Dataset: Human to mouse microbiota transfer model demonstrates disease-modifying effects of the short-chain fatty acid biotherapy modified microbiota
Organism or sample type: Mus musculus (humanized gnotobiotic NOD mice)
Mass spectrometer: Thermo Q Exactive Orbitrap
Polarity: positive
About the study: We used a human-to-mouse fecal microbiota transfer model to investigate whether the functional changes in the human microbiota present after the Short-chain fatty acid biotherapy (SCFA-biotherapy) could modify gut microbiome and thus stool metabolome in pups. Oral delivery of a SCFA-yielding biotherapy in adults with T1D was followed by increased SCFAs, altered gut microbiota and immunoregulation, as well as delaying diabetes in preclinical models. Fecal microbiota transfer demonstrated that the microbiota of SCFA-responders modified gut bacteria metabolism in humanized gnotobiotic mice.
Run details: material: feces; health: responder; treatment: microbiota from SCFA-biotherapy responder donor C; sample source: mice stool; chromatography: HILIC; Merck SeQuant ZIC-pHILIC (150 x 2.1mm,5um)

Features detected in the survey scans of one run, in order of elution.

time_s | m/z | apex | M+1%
639 | 280.093 | 1.4e6 | -
639 | 410.168 | 1.3e6 | -
639 | 311.160 | 1.1e6 | -
639 | 413.153 | 1.0e6 | -
639 | 250.144 | 1.0e6 | -
639 | 164.071 | 1.0e6 | -
640 | 206.067 | 2.9e6 | -
640 | 141.081 | 1.7e6 | -
640 | 597.146 | 1.3e6 | -
640 | 420.162 | 1.1e6 | -
640 | 383.182 | 1.0e6 | -
640 | 222.113 | 1.0e6 | -
640 | 299.074 | 1.0e6 | -
640 | 97.991 | 9.6e5 | -
641 | 233.100 | 2.4e6 | -
641 | 246.145 | 2.4e6 | -
641 | 160.080 | 1.7e6 | -
641 | 193.142 | 1.4e6 | -
642 | 186.113 | 2.6e6 | -
642 | 291.085 | 1.5e6 | -
642 | 354.167 | 1.2e6 | -
642 | 207.066 | 1.2e6 | -
642 | 406.209 | 1.1e6 | -
642 | 351.155 | 1.1e6 | -
642 | 277.092 | 1.1e6 | -
642 | 175.108 | 9.9e5 | -
642 | 235.082 | 8.8e5 | -
643 | 368.134 | 2.2e6 | -
643 | 266.114 | 1.5e6 | -
643 | 298.091 | 1.3e6 | -
643 | 385.160 | 1.1e6 | -
643 | 206.082 | 1.1e6 | -
643 | 214.081 | 8.8e5 | -
644 | 300.120 | 4.0e6 | 23
644 | 181.059 | 2.5e6 | -
644 | 256.141 | 2.3e6 | -
644 | 312.107 | 2.1e6 | -
644 | 233.113 | 1.5e6 | -
644 | 306.156 | 1.2e6 | -
644 | 192.066 | 1.0e6 | -
644 | 453.269 | 9.9e5 | -
644 | 318.118 | 9.7e5 | -
644 | 326.123 | 8.9e5 | -
645 | 227.139 | 5.0e6 | -
645 | 329.134 | 2.3e6 | -
645 | 211.070 | 1.7e6 | -
645 | 144.081 | 1.2e6 | -
645 | 116.050 | 1.6e6 | -
645 | 126.066 | 1.5e6 | -
645 | 371.182 | 1.2e6 | -
645 | 140.035 | 9.2e5 | -
645 | 310.150 | 9.0e5 | -
646 | 208.040 | 4.2e6 | -
646 | 208.077 | 3.2e6 | -
646 | 415.114 | 1.9e6 | -
646 | 148.039 | 1.7e6 | -
646 | 232.082 | 1.5e6 | -
646 | 392.156 | 1.5e6 | -
646 | 266.160 | 1.1e6 | -
647 | 368.146 | 1.8e6 | -
647 | 144.045 | 1.7e6 | -
647 | 271.069 | 1.3e6 | -
647 | 472.158 | 1.1e6 | -
647 | 113.071 | 1.0e6 | -
647 | 208.135 | 9.3e5 | -
647 | 181.098 | 9.3e5 | -
647 | 200.103 | 9.3e5 | -
648 | 134.060 | 2.1e6 | -
648 | 220.108 | 2.0e6 | -
648 | 184.097 | 1.9e6 | -
648 | 188.129 | 1.6e6 | -
648 | 115.050 | 1.4e6 | -
648 | 250.094 | 1.3e6 | -
648 | 299.160 | 1.1e6 | -
648 | 364.187 | 1.1e6 | -
648 | 388.112 | 1.0e6 | -
648 | 185.092 | 9.5e5 | -
649 | 280.140 | 4.9e6 | -
649 | 272.125 | 4.2e6 | -
649 | 254.139 | 2.9e6 | -
649 | 265.119 | 2.7e6 | -
649 | 360.165 | 2.3e6 | -
649 | 146.072 | 2.2e6 | -
649 | 246.017 | 2.1e6 | -
649 | 234.088 | 1.9e6 | -
649 | 373.161 | 1.4e6 | -
649 | 508.144 | 1.3e6 | -
649 | 406.171 | 1.2e6 | -
649 | 352.187 | 1.1e6 | -
649 | 92.049 | 9.8e5 | -
649 | 252.160 | 9.1e5 | -
649 | 302.122 | 8.8e5 | -
650 | 227.128 | 3.2e6 | -
650 | 231.117 | 2.4e6 | -
650 | 459.078 | 1.4e6 | -
650 | 390.203 | 1.2e6 | -
650 | 165.076 | 1.1e6 | -
650 | 315.119 | 9.6e5 | -
651 | 324.111 | 1.8e6 | -
651 | 317.134 | 1.2e6 | -
651 | 249.109 | 1.0e6 | -
651 | 284.161 | 9.8e5 | -
652 | 202.119 | 3.1e6 | -
652 | 266.089 | 2.6e6 | -
652 | 214.119 | 2.5e6 | -
652 | 342.156 | 1.1e6 | -
652 | 265.155 | 8.8e5 | -
652 | 237.087 | 8.8e5 | -
653 | 559.151 | 2.1e6 | -
653 | 138.043 | 1.6e6 | -
653 | 421.159 | 1.5e6 | -
653 | 348.156 | 1.2e6 | -
654 | 288.144 | 2.5e6 | -
654 | 219.088 | 2.3e6 | -
654 | 244.155 | 1.6e6 | -
654 | 219.106 | 1.2e6 | -
654 | 319.149 | 9.6e5 | -
654 | 300.094 | 8.8e5 | -
655 | 175.079 | 3.9e6 | -
655 | 349.152 | 1.9e6 | -
655 | 353.134 | 1.0e6 | -
655 | 225.099 | 4.6e6 | -
655 | 290.087 | 3.6e6 | -
655 | 313.052 | 1.4e6 | -
655 | 141.114 | 1.1e6 | -
655 | 361.162 | 9.2e5 | -
656 | 334.176 | 2.2e6 | -
656 | 260.103 | 1.9e6 | -
656 | 305.150 | 1.9e6 | -
656 | 467.252 | 1.0e6 | -
657 | 187.058 | 4.4e6 | -
657 | 196.108 | 3.7e6 | -
657 | 213.098 | 3.3e6 | -
657 | 278.113 | 2.1e6 | -
657 | 159.063 | 1.4e6 | -
658 | 289.112 | 2.1e6 | -
658 | 262.093 | 1.8e6 | -
658 | 248.150 | 1.6e6 | -
658 | 199.080 | 1.5e6 | -
658 | 169.069 | 1.2e6 | -
659 | 231.086 | 1.1e6 | -
659 | 397.161 | 1.0e6 | -
659 | 424.182 | 9.3e5 | -
660 | 399.176 | 2.8e6 | 42
660 | 367.150 | 1.1e6 | -
661 | 265.105 | 4.6e6 | -
661 | 179.107 | 2.3e6 | -
661 | 384.188 | 1.7e6 | -
661 | 100.076 | 1.6e6 | -
661 | 319.150 | 1.1e6 | -
662 | 375.192 | 5.0e6 | 23
662 | 176.129 | 3.7e6 | -
662 | 214.108 | 3.3e6 | -
662 | 148.061 | 2.9e6 | -
662 | 86.097 | 2.9e6 | -
662 | 133.106 | 2.7e6 | -
662 | 147.065 | 2.0e6 | -
662 | 174.124 | 2.0e6 | -
662 | 255.098 | 1.6e6 | -
662 | 200.054 | 1.1e6 | -
662 | 172.072 | 1.0e6 | -
662 | 255.146 | 9.5e5 | -
663 | 326.145 | 4.3e6 | -
663 | 178.072 | 3.9e6 | -
663 | 225.113 | 2.5e6 | -
663 | 201.088 | 2.0e6 | -
663 | 92.110 | 1.3e6 | -
663 | 185.064 | 1.2e6 | -
663 | 329.171 | 1.0e6 | -
663 | 225.123 | 1.0e6 | -
663 | 456.212 | 9.8e5 | -
663 | 332.150 | 9.4e5 | -
664 | 243.123 | 4.0e6 | -
664 | 331.100 | 2.0e6 | -
664 | 350.143 | 9.1e5 | -
665 | 236.092 | 4.5e6 | 20
665 | 311.160 | 1.8e6 | -
665 | 371.182 | 1.4e6 | -
665 | 344.133 | 1.2e6 | -
665 | 300.192 | 9.0e5 | -
665 | 366.166 | 8.9e5 | -
665 | 278.089 | 4.7e6 | 15
665 | 271.129 | 2.5e6 | -
665 | 392.167 | 1.8e6 | -
665 | 243.098 | 1.6e6 | -
665 | 152.071 | 1.5e6 | -
665 | 118.077 | 1.3e6 | -
665 | 469.267 | 1.2e6 | -
665 | 227.053 | 1.1e6 | -
665 | 274.070 | 9.6e5 | -
666 | 211.106 | 4.6e6 | -
666 | 238.070 | 2.8e6 | -
666 | 236.067 | 2.4e6 | -
666 | 334.092 | 1.9e6 | -
667 | 210.077 | 3.3e6 | -
667 | 359.144 | 1.5e6 | -
668 | 187.072 | 2.6e6 | -
668 | 162.096 | 1.7e6 | -
668 | 297.181 | 1.6e6 | -
668 | 300.106 | 1.3e6 | -
668 | 385.160 | 1.2e6 | -
668 | 303.105 | 1.0e6 | -
669 | 252.087 | 3.4e6 | -
669 | 299.173 | 1.6e6 | -
669 | 278.150 | 1.5e6 | -
669 | 322.176 | 1.4e6 | -
669 | 238.082 | 1.3e6 | -
669 | 120.091 | 1.2e6 | -
669 | 223.094 | 1.1e6 | -
670 | 178.108 | 2.3e6 | -
670 | 118.099 | 2.1e6 | -
670 | 203.103 | 1.9e6 | -
670 | 180.116 | 1.3e6 | -
670 | 282.109 | 1.1e6 | -
670 | 328.139 | 9.8e5 | -
670 | 326.124 | 9.0e5 | -
671 | 191.049 | 1.6e6 | -
671 | 315.156 | 1.5e6 | -
671 | 292.166 | 1.4e6 | -
671 | 203.140 | 1.2e6 | -
671 | 266.160 | 1.2e6 | -
671 | 246.109 | 1.1e6 | -
671 | 140.069 | 1.1e6 | -
671 | 226.015 | 1.1e6 | -
671 | 214.082 | 1.0e6 | -
672 | 196.072 | 3.0e6 | -
672 | 325.139 | 2.5e6 | -
672 | 213.124 | 2.3e6 | -
672 | 439.256 | 2.0e6 | 31
673 | 344.150 | 1.8e6 | -
673 | 114.055 | 1.1e6 | -
673 | 702.497 | 9.5e5 | -
674 | 202.108 | 3.7e6 | -
674 | 343.198 | 2.3e6 | 26
674 | 265.155 | 2.0e6 | -
674 | 494.179 | 1.9e6 | -
674 | 186.069 | 1.6e6 | -
674 | 268.042 | 1.3e6 | -
674 | 281.162 | 1.1e6 | -
674 | 119.084 | 1.0e6 | -
674 | 316.152 | 1.0e6 | -
674 | 372.180 | 9.3e5 | -
674 | 245.186 | 9.1e5 | -
675 | 144.102 | 3.8e6 | -
675 | 256.130 | 3.7e6 | -
675 | 188.103 | 3.3e6 | -
675 | 236.129 | 2.6e6 | -
675 | 280.166 | 2.4e6 | -
675 | 155.054 | 2.2e6 | -
675 | 195.114 | 1.8e6 | -
675 | 295.129 | 1.7e6 | -
675 | 104.107 | 1.3e6 | -
675 | 317.171 | 1.3e6 | -
675 | 369.166 | 1.1e6 | -
675 | 287.162 | 1.1e6 | -
675 | 129.074 | 9.0e5 | -
676 | 375.159 | 1.6e6 | -
676 | 321.076 | 9.7e5 | -
676 | 211.095 | 2.1e6 | -
676 | 277.104 | 1.4e6 | -
676 | 468.172 | 1.1e6 | -
677 | 333.116 | 3.0e6 | -
677 | 333.156 | 2.2e6 | -
677 | 119.055 | 1.4e6 | -
677 | 184.082 | 1.3e6 | -
677 | 288.088 | 1.2e6 | -
677 | 172.097 | 1.1e6 | -
677 | 339.169 | 1.0e6 | -
677 | 415.173 | 9.6e5 | -
678 | 158.093 | 4.5e6 | -
678 | 112.051 | 2.5e6 | -
678 | 324.192 | 1.3e6 | -
678 | 190.072 | 1.0e6 | -
679 | 245.161 | 2.3e6 | -
679 | 236.114 | 2.0e6 | -
679 | 157.098 | 1.2e6 | -
680 | 238.129 | 1.3e6 | -
680 | 328.152 | 1.2e6 | -
680 | 335.145 | 1.0e6 | -
681 | 336.192 | 2.0e6 | -
681 | 483.247 | 1.1e6 | -
681 | 341.171 | 1.1e6 | -
682 | 357.164 | 3.2e6 | -
682 | 261.181 | 2.4e6 | -
682 | 267.110 | 1.2e6 | -
682 | 138.049 | 1.1e6 | -
682 | 344.132 | 1.0e6 | -
683 | 104.053 | 1.6e6 | -
683 | 434.166 | 1.6e6 | -
683 | 344.093 | 1.4e6 | -
683 | 355.163 | 9.9e5 | -
684 | 277.118 | 3.7e6 | -
684 | 296.074 | 2.2e6 | -
684 | 302.123 | 1.3e6 | -
684 | 388.122 | 1.2e6 | -
684 | 203.092 | 9.4e5 | -
684 | 403.184 | 9.0e5 | -
685 | 310.091 | 1.1e6 | -
685 | 352.187 | 1.1e6 | -
685 | 371.159 | 9.0e5 | -
686 | 174.113 | 3.4e6 | -
686 | 285.108 | 2.7e6 | -
686 | 111.055 | 2.1e6 | -
686 | 314.172 | 1.9e6 | -
686 | 380.156 | 1.8e6 | -
686 | 186.088 | 1.7e6 | -
686 | 159.077 | 1.4e6 | -
687 | 251.140 | 2.1e6 | -
687 | 241.107 | 1.7e6 | -
687 | 182.103 | 1.2e6 | -
687 | 359.159 | 1.2e6 | -
687 | 454.194 | 8.8e5 | -
688 | 158.064 | 4.6e6 | 20
688 | 308.135 | 2.9e6 | -
688 | 307.165 | 1.6e6 | -
688 | 317.135 | 9.6e5 | -
689 | 224.092 | 3.3e6 | -
689 | 286.141 | 2.3e6 | -
689 | 263.089 | 1.8e6 | -
689 | 303.139 | 1.7e6 | -
689 | 431.178 | 1.5e6 | -
689 | 237.087 | 9.4e5 | -
689 | 398.143 | 8.9e5 | -
690 | 180.077 | 2.7e6 | -
690 | 285.157 | 1.4e6 | -
690 | 354.202 | 1.3e6 | -
690 | 335.134 | 9.5e5 | -
690 | 142.087 | 8.7e5 | -
691 | 138.055 | 4.4e6 | -
691 | 391.188 | 1.3e6 | -
691 | 229.082 | 9.9e5 | -
692 | 344.166 | 1.5e6 | -
692 | 292.129 | 1.4e6 | -
692 | 362.144 | 9.2e5 | -
693 | 315.118 | 2.4e6 | -
693 | 241.082 | 1.8e6 | -
693 | 170.970 | 9.3e5 | -
693 | 228.048 | 8.8e5 | -
694 | 320.163 | 2.5e6 | -
694 | 291.107 | 1.9e6 | -
694 | 231.134 | 1.7e6 | -
694 | 284.134 | 1.3e6 | -
695 | 188.071 | 4.8e6 | -
695 | 217.069 | 3.2e6 | -
695 | 323.124 | 1.3e6 | -
695 | 215.140 | 1.2e6 | -
696 | 298.114 | 1.3e6 | -
696 | 240.109 | 1.0e6 | -
696 | 341.148 | 9.1e5 | -
696 | 296.169 | 9.0e5 | -
696 | 364.187 | 8.8e5 | -
697 | 186.077 | 3.8e6 | -
697 | 252.109 | 2.3e6 | -
697 | 207.087 | 9.9e5 | -
697 | 225.087 | 1.5e6 | -
697 | 245.064 | 1.4e6 | -
697 | 189.138 | 1.2e6 | -
697 | 282.096 | 1.1e6 | -
698 | 251.103 | 4.0e6 | -
698 | 140.082 | 3.1e6 | -
698 | 176.129 | 2.3e6 | -
698 | 197.093 | 2.1e6 | -
698 | 332.133 | 1.6e6 | -
698 | 254.114 | 1.6e6 | -
698 | 275.074 | 1.4e6 | -
698 | 465.271 | 1.0e6 | -
698 | 457.183 | 9.2e5 | -
699 | 211.106 | 4.2e6 | -
699 | 341.134 | 1.5e6 | -
699 | 259.093 | 1.0e6 | -
701 | 173.129 | 3.0e6 | -
701 | 290.087 | 2.7e6 | -
701 | 270.109 | 1.5e6 | -
701 | 291.134 | 1.2e6 | -
701 | 127.039 | 1.1e6 | -
701 | 340.152 | 9.6e5 | -
702 | 330.116 | 3.5e6 | -
702 | 414.203 | 3.1e6 | 25
702 | 316.138 | 1.5e6 | -
703 | 379.198 | 2.5e6 | -
703 | 304.139 | 2.0e6 | -
703 | 189.106 | 1.2e6 | -
704 | 349.161 | 1.2e6 | -
704 | 333.116 | 1.1e6 | -
704 | 385.172 | 1.1e6 | -
704 | 314.144 | 9.8e5 | -
705 | 222.134 | 5.1e6 | -
705 | 310.177 | 1.3e6 | -
706 | 138.103 | 9.0e5 | -
707 | 185.064 | 5.1e6 | -
707 | 264.109 | 4.0e6 | -
707 | 214.119 | 1.6e6 | -
707 | 147.077 | 9.0e5 | -
707 | 271.093 | 8.9e5 | -
707 | 305.124 | 2.7e6 | -
707 | 213.088 | 2.0e6 | -
707 | 287.137 | 2.0e6 | -
707 | 259.141 | 1.9e6 | -
707 | 214.108 | 1.8e6 | -
707 | 177.088 | 1.7e6 | -
